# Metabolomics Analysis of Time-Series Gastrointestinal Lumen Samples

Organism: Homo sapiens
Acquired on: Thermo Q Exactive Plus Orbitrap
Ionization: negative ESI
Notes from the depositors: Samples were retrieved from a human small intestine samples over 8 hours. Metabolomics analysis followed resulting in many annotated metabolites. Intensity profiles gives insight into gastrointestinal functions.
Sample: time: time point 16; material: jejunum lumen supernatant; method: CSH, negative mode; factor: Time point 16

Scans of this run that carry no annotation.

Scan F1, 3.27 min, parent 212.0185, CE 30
Ion m/z	RA
92.049	318
136.042	267
141.000	350
146.096	525
148.111	999
156.011	248

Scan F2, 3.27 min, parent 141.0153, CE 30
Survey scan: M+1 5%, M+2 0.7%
Ion m/z	RA
81.631	442
133.516	463
141.019	999

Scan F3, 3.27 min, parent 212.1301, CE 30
Ion m/z	RA
92.049	316
136.042	270
141.000	318
146.096	454
148.112	999
156.011	210

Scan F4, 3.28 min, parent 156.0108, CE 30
Ion m/z	RA
78.972	21
79.980	19
92.049	443
156.011	999

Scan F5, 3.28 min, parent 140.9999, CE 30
Ion m/z	RA
126.987	999
134.030	928

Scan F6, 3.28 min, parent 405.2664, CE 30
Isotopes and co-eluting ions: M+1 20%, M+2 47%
Ion m/z	RA
203.057	23
309.279	999
344.873	24

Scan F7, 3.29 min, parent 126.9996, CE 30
Ion m/z	RA
70.176	780
78.604	709
79.852	804
97.446	901
117.804	999

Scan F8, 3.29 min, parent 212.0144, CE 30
Ion m/z	RA
92.049	321
134.027	55
136.042	235
141.000	324
146.096	481
148.112	999
156.011	236

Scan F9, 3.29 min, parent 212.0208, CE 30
Ion m/z	RA
92.049	307
134.027	59
136.042	222
141.000	352
146.096	493
148.112	999
156.011	220

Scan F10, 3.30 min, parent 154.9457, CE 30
Ion m/z	RA
149.917	7
154.946	999

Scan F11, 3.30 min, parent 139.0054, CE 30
Ion m/z	RA
73.256	53
76.641	46
84.437	49
96.958	999
96.975	169
98.399	50
103.456	45
107.482	49
139.005	305

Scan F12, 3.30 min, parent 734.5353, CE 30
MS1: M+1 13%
Ion m/z	RA
74.023	480
304.199	31
367.157	31
404.321	37
734.533	999

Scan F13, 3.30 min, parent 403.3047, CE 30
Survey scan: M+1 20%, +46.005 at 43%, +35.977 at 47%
Ion m/z	RA
157.904	94
184.963	83
331.264	100
367.189	94
403.307	999

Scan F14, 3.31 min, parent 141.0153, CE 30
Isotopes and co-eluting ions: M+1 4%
Ion m/z	RA
73.374	685
78.573	668
82.020	642
97.987	772
102.667	999
108.974	717

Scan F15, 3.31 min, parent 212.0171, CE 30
Ion m/z	RA
92.049	331
134.026	58
136.042	213
141.000	335
146.096	444
148.111	999
156.011	212

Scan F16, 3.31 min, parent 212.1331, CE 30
Ion m/z	RA
92.049	305
136.042	258
141.000	351
146.096	536
148.111	999
156.011	222

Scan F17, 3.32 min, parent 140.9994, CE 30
Ion m/z	RA
79.200	923
81.851	999
84.747	978

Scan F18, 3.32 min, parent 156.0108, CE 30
Ion m/z	RA
78.972	18
79.979	46
92.049	460
156.011	999

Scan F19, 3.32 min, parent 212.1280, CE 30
Ion m/z	RA
92.049	307
134.026	62
136.042	228
141.000	307
146.096	492
148.111	999
156.011	234

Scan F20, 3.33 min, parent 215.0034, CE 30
Ion m/z	RA
93.052	25
138.038	20
143.999	26
147.099	118
149.115	241
154.946	999
172.956	191
196.992	97

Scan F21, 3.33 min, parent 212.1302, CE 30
Ion m/z	RA
92.049	289
134.026	65
136.042	220
141.000	349
146.096	474
148.112	999
156.011	219

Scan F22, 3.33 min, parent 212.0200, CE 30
Ion m/z	RA
92.049	315
136.042	229
141.000	341
146.096	474
148.112	999
156.011	214

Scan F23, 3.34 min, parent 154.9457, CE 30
Ion m/z	RA
72.991	10
154.946	999

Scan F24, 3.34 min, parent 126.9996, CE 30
Ion m/z	RA
101.788	999

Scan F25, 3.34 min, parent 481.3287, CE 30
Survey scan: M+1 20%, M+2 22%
Ion m/z	RA
80.002	465
95.948	480
117.854	525
203.814	488
391.231	999

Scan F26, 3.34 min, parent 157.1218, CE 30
Ion m/z	RA
75.007	52
77.964	23
93.053	89
98.938	136
113.096	34
113.925	549
124.887	22
157.122	999

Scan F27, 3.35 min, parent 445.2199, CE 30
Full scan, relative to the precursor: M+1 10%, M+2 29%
Ion m/z	RA
108.097	255
203.051	312
221.905	269
305.238	273
331.268	999
386.377	311

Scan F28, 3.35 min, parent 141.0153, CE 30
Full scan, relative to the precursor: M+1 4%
Ion m/z	RA
71.221	999
73.696	987
84.757	829

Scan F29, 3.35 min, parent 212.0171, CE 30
Ion m/z	RA
92.049	304
134.027	53
136.042	271
141.000	373
146.096	497
148.111	999
156.011	246

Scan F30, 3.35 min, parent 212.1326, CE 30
Ion m/z	RA
92.049	295
134.027	51
136.042	265
141.000	349
146.096	447
148.112	999
156.011	201

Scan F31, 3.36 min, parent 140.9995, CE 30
Ion m/z	RA
70.827	805
113.687	828
121.604	772
122.008	787
136.346	999

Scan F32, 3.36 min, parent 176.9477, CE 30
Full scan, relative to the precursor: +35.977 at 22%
Ion m/z	RA
94.979	81
156.941	999
158.937	97
176.948	192

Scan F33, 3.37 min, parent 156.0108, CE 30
Ion m/z	RA
78.972	37
79.980	34
92.049	468
156.011	999

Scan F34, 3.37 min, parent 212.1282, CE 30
Ion m/z	RA
92.049	305
134.026	57
136.042	236
141.000	356
146.096	504
148.111	999
156.011	229

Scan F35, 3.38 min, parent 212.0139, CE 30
Ion m/z	RA
92.049	333
136.042	237
141.000	325
146.096	490
148.111	999
156.011	192

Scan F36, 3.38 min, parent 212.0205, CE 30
Ion m/z	RA
92.049	291
134.026	61
136.042	227
141.000	313
146.096	479
148.112	999
156.011	225
212.024	57

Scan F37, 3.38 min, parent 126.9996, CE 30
Ion m/z	RA
80.556	769
80.800	892
102.329	864
119.121	999

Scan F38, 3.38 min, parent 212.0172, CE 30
Ion m/z	RA
92.049	311
93.033	47
134.026	49
136.042	233
141.000	318
146.096	455
148.111	999
156.011	199

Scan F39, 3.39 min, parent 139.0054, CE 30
Ion m/z	RA
75.822	33
92.297	37
92.530	37
96.958	999
111.378	35
139.006	325

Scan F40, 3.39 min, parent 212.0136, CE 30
Ion m/z	RA
92.049	302
134.026	71
136.042	214
141.000	319
146.096	503
148.112	999
156.011	209
212.013	73

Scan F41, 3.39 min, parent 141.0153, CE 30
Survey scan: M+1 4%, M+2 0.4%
Ion m/z	RA
81.343	844
123.413	999

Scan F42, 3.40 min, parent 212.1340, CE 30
Ion m/z	RA
92.049	289
134.026	52
136.042	235
141.000	334
146.096	470
148.112	999
156.011	226

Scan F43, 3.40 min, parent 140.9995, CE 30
Ion m/z	RA
74.515	999

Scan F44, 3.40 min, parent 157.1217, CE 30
Ion m/z	RA
75.007	29
93.052	124
96.974	46
98.937	137
113.096	32
113.925	597
118.957	26
157.122	999

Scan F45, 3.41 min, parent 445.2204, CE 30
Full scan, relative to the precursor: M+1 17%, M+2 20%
Ion m/z	RA
127.876	112
132.074	152
163.075	999
313.254	227
331.268	799

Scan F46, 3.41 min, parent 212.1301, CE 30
Ion m/z	RA
92.049	300
134.027	48
136.042	230
141.000	317
146.096	448
148.111	999
156.011	188

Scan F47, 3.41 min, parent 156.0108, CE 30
Ion m/z	RA
78.972	17
79.979	16
92.049	471
156.011	999

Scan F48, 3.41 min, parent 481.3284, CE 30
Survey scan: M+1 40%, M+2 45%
Ion m/z	RA
129.863	496
203.059	822
213.769	610
272.282	479
332.986	459
356.248	501
391.230	999
453.739	554

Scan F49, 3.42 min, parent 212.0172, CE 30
Ion m/z	RA
92.049	309
134.026	49
136.042	236
141.000	334
146.096	434
148.112	999
156.011	214
212.014	74

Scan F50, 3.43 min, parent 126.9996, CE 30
Ion m/z	RA
88.259	766
90.864	999

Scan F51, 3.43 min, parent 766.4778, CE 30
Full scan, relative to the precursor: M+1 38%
Ion m/z	RA
85.163	22
96.959	140
163.341	21
536.703	19
766.476	999

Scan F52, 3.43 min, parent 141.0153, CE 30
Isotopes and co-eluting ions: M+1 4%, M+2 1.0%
Ion m/z	RA
81.100	930
121.501	999

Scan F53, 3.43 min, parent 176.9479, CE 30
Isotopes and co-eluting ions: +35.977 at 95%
Ion m/z	RA
94.979	126
156.942	999
158.937	97
176.948	187

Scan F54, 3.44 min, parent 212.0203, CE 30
Ion m/z	RA
92.049	345
134.026	78
136.042	274
141.000	337
146.096	505
148.112	999
156.011	231

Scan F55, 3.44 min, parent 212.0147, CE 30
Ion m/z	RA
92.049	335
134.026	62
136.042	218
141.000	342
146.096	516
148.112	999
156.011	225

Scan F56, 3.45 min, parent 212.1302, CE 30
Ion m/z	RA
92.049	295
134.027	69
136.042	240
141.000	349
146.096	489
148.111	999
156.011	227

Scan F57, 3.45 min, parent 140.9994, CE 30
Ion m/z	RA
89.903	987
90.225	999
108.397	932

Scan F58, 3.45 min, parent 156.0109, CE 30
Ion m/z	RA
78.972	42
79.979	40
92.049	434
156.011	999

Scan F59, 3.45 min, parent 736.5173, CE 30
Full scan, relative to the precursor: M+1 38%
Ion m/z	RA
81.834	38
108.952	7
480.277	134
736.517	999

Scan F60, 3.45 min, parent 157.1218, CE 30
Ion m/z	RA
75.007	54
92.049	43
93.052	133
96.975	54
98.938	130
113.925	568
157.122	999

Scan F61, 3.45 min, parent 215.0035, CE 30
Ion m/z	RA
92.049	22
93.052	26
138.038	24
142.996	21
143.998	22
147.100	102
149.115	250
154.946	999
159.009	26
172.957	176
196.994	105

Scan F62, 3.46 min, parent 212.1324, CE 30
Ion m/z	RA
92.049	328
134.026	57
136.042	243
141.000	312
146.096	431
148.111	999
156.011	227

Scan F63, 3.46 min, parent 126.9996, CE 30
Ion m/z	RA
100.279	999

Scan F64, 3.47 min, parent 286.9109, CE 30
Ion m/z	RA
201.206	24
214.913	67
232.924	999

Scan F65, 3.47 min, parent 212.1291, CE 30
Ion m/z	RA
92.049	348
134.027	66
136.042	223
141.000	335
146.096	539
148.112	999
156.011	212
197.106	52

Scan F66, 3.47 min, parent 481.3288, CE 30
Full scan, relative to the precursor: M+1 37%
Ion m/z	RA
122.858	357
165.990	320
267.191	358
325.691	326
391.235	999

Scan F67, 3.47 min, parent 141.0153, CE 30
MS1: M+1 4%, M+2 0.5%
Ion m/z	RA
74.329	873
137.423	999

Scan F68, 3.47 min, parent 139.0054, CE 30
Ion m/z	RA
71.814	47
82.278	44
84.190	41
96.958	999
118.602	42
126.317	49
127.730	46
139.005	296

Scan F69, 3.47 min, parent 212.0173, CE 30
Ion m/z	RA
92.049	323
134.026	48
136.042	211
141.000	353
146.096	484
148.112	999
156.011	180

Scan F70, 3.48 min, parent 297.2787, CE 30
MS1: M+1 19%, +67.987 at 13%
Ion m/z	RA
203.057	8
297.279	999

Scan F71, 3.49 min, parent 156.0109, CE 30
Ion m/z	RA
78.972	22
79.979	37
92.049	466
156.011	999

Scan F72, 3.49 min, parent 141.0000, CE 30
Ion m/z	RA
99.958	782
110.951	829
114.006	999

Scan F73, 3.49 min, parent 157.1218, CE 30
Ion m/z	RA
93.052	53
98.938	121
113.096	30
113.925	548
140.053	23
157.122	999

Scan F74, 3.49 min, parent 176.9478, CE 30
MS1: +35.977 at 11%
Ion m/z	RA
94.979	95
156.941	999
158.937	110
176.948	156

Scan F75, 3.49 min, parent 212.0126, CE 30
Ion m/z	RA
92.049	287
134.027	44
136.042	219
141.000	309
146.096	457
148.112	999
156.011	219

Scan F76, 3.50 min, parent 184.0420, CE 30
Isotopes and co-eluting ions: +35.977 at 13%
Ion m/z	RA
76.969	53
77.001	20
94.979	32
166.032	106
184.042	999

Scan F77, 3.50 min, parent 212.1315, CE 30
Ion m/z	RA
92.049	324
134.027	52
136.042	225
141.000	332
146.096	482
148.112	999
156.011	230

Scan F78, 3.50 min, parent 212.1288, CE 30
Ion m/z	RA
92.049	328
134.026	64
136.042	259
141.000	391
146.096	540
148.112	999
156.011	246

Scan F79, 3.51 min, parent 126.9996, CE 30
Ion m/z	RA
86.539	999
123.125	923

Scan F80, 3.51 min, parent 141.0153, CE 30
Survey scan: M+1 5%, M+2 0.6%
Ion m/z	RA
94.518	963
108.240	999
118.541	802
132.604	871

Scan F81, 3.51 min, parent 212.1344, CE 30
Ion m/z	RA
92.049	306
134.027	74
136.042	249
141.000	330
146.096	494
148.112	999
156.011	196

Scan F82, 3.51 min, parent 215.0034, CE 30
Ion m/z	RA
92.049	29
93.052	62
142.996	26
143.998	22
147.099	139
149.115	193
154.946	999
159.009	20
172.957	167
196.993	95

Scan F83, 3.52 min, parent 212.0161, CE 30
Ion m/z	RA
92.049	330
134.026	47
136.042	250
141.000	348
146.096	493
148.112	999
156.011	211

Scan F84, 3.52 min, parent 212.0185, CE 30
Ion m/z	RA
92.049	300
134.027	67
136.042	221
141.000	319
146.096	508
148.111	999
156.011	242

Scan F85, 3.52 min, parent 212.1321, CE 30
Ion m/z	RA
92.049	277
134.027	53
136.042	251
141.000	334
146.096	468
148.112	999
156.011	225

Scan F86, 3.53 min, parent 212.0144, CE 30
Ion m/z	RA
92.049	315
136.042	230
141.000	334
146.096	488
148.112	999
156.011	190
212.012	68

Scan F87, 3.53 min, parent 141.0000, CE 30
Ion m/z	RA
90.128	999

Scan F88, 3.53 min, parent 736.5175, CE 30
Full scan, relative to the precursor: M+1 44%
Ion m/z	RA
95.947	8
170.931	8
184.126	11
184.143	9
331.945	10
451.223	9
480.278	140
736.517	999

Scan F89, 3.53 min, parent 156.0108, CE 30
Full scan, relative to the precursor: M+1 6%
Ion m/z	RA
78.972	15
79.979	20
92.049	496
156.011	999

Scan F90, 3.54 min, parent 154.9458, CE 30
Ion m/z	RA
72.991	14
154.946	999

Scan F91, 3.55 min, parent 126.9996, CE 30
Ion m/z	RA
79.966	999
